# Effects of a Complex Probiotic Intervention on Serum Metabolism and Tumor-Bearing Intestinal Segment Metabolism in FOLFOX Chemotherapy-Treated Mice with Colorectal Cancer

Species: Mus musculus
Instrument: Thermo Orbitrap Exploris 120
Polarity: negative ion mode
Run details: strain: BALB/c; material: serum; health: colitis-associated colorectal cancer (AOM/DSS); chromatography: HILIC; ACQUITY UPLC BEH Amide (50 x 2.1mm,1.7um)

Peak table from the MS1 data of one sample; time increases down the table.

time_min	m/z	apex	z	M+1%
2.77	545.040	6.0e4	-	-
2.77	409.034	5.8e4	-	-
2.77	235.082	4.8e4	-	-
2.78	95.013	3.8e5	1	13
2.78	179.021	2.5e5	-	-
2.78	142.050	1.8e5	-	-
2.78	264.034	1.8e5	-	-
2.78	339.091	1.5e5	-	-
2.78	322.113	8.0e4	-	-
2.78	133.050	6.8e4	-	-
2.78	286.016	6.5e4	-	-
2.78	519.999	5.9e4	-	-
2.78	437.996	4.5e4	-	-
2.78	158.939	4.5e4	-	-
2.79	87.008	1.2e6	-	-
2.79	310.150	1.1e6	1	16
2.79	96.020	6.6e5	-	-
2.79	183.028	5.6e5	-	-
2.79	193.035	4.9e5	-	-
2.79	130.050	4.1e5	-	-
2.79	117.019	4.0e5	-	-
2.79	243.097	3.9e5	-	-
2.79	156.052	2.9e5	-	-
2.79	310.113	2.3e5	-	-
2.79	169.061	1.9e5	-	-
2.79	82.954	1.7e5	-	-
2.79	362.094	1.6e5	-	-
2.79	313.169	1.2e5	-	-
2.79	122.975	1.2e5	-	-
2.79	282.100	1.0e5	-	-
2.79	112.040	9.5e4	-	-
2.79	296.098	7.8e4	-	-
2.79	179.038	7.6e4	-	-
2.79	102.019	7.3e4	-	-
2.79	186.076	7.2e4	-	-
2.79	111.031	6.6e4	-	-
2.79	151.006	6.2e4	-	-
2.79	383.992	6.2e4	-	-
2.79	140.023	5.8e4	-	-
2.79	249.025	5.7e4	-	-
2.79	313.077	5.4e4	-	-
2.79	244.082	5.2e4	-	-
2.79	301.216	5.1e4	-	-
2.79	137.986	4.0e4	-	-
2.80	359.118	1.5e6	1	20
2.80	344.134	1.5e6	1	15
2.80	85.029	1.4e6	-	-
2.80	546.170	1.0e6	-	-
2.80	278.087	5.9e5	1	16
2.80	125.024	5.5e5	-	-
2.80	267.082	5.4e5	-	-
2.80	87.020	4.0e5	-	-
2.80	283.097	3.9e5	-	-
2.80	285.070	3.6e5	2	39
2.80	179.045	3.2e5	-	-
2.80	285.100	2.5e5	-	-
2.80	473.238	2.3e5	1	26
2.80	283.067	2.1e5	-	-
2.80	99.008	2.0e5	-	-
2.80	196.061	1.9e5	-	-
2.80	217.015	1.9e5	-	-
2.80	192.029	1.6e5	-	-
2.80	383.145	1.6e5	-	-
2.80	229.144	1.4e5	-	-
2.80	72.993	1.3e5	-	-
2.80	174.992	1.2e5	-	-
2.80	217.043	1.2e5	-	-
2.80	314.063	1.1e5	-	-
2.80	112.015	1.1e5	-	-
2.80	267.232	1.1e5	-	-
2.80	293.048	9.1e4	-	-
2.80	385.114	9.1e4	-	-
2.80	337.053	8.9e4	-	-
2.80	282.082	8.0e4	-	-
2.80	229.002	8.0e4	-	-
2.80	126.905	7.4e4	-	-
2.80	161.009	7.2e4	-	-
2.80	264.071	6.8e4	-	-
2.80	305.022	6.3e4	-	-
2.80	335.134	6.0e4	-	-
2.80	238.993	5.9e4	-	-
2.80	325.183	5.9e4	-	-
2.80	239.060	5.6e4	-	-
2.80	352.124	5.5e4	-	-
2.80	275.053	5.5e4	-	-
2.80	311.167	5.4e4	-	-
2.80	277.032	4.9e4	-	-
2.80	110.024	4.8e4	-	-
2.80	308.097	4.7e4	-	-
2.80	154.062	4.6e4	-	-
2.80	157.993	4.4e4	-	-
2.80	112.988	4.0e4	-	-
2.80	136.040	3.4e4	-	-
2.81	281.087	2.6e5	-	-
2.81	253.055	2.0e5	-	-
2.81	115.003	2.0e5	-	-
2.81	325.160	1.8e5	-	-
2.81	381.007	1.7e5	-	-
2.81	179.069	1.7e5	-	-
2.81	132.867	1.6e5	-	-
